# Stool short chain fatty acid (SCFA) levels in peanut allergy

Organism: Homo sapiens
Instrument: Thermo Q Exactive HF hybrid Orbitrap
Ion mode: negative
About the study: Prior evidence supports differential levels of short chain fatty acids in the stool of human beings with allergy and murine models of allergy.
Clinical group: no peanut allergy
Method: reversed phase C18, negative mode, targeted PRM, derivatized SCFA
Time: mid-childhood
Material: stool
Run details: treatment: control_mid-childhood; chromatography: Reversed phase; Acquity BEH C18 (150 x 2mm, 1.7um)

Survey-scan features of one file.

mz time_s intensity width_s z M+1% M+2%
189.0758 423 6.1e3 3 - - -
437.8477 424 7.4e3 13 - - -
312.9348 424 6.9e3 9 - - -
217.0709 424 5.9e3 4 - - -
160.9141 424 1.4e4 3 - - -
183.9134 424 8.7e3 30 - - -
366.9301 424 6.0e3 5 - - -
198.9217 424 5.8e3 2 - - -
271.1184 424 1.5e4 51 - - -
296.0883 424 7.0e3 1 - - -
403.8779 424 7.4e3 57 - - -
297.0950 424 6.9e3 12 - - -
391.8963 425 1.2e4 66 - - -
488.8280 425 5.8e3 6 - - -
319.0791 425 2.3e4 3 - - -
462.8785 425 7.1e3 8 - - -
200.9396 425 6.3e3 14 - - -
287.0439 425 1.7e4 3 - - -
223.0276 425 9.5e3 2 - - -
156.0653 425 7.4e3 2 - - -
369.9050 425 7.3e3 11 - - -
227.0529 425 7.0e3 11 - - -
241.0382 426 1.0e4 3 - - -
261.8918 426 9.3e3 23 - - -
255.8215 426 1.4e4 65 - - -
174.0009 426 9.3e3 68 - - -
327.9734 426 7.9e3 50 - - -
234.1574 426 7.0e3 15 - - -
198.9217 426 6.2e3 6 - - -
242.8740 426 8.2e3 14 - - -
398.8860 426 7.0e3 7 - - -
295.8812 426 6.9e3 10 - - -
279.9541 426 6.7e3 11 - - -
315.8770 426 6.6e3 3 - - -
298.0830 426 6.0e3 4 - - -
288.8581 426 6.0e3 3 - - -
215.0665 427 6.9e3 11 - - -
251.0894 427 7.3e3 15 - - -
196.9209 427 6.5e3 3 - - -
244.9389 427 6.2e3 9 - - -
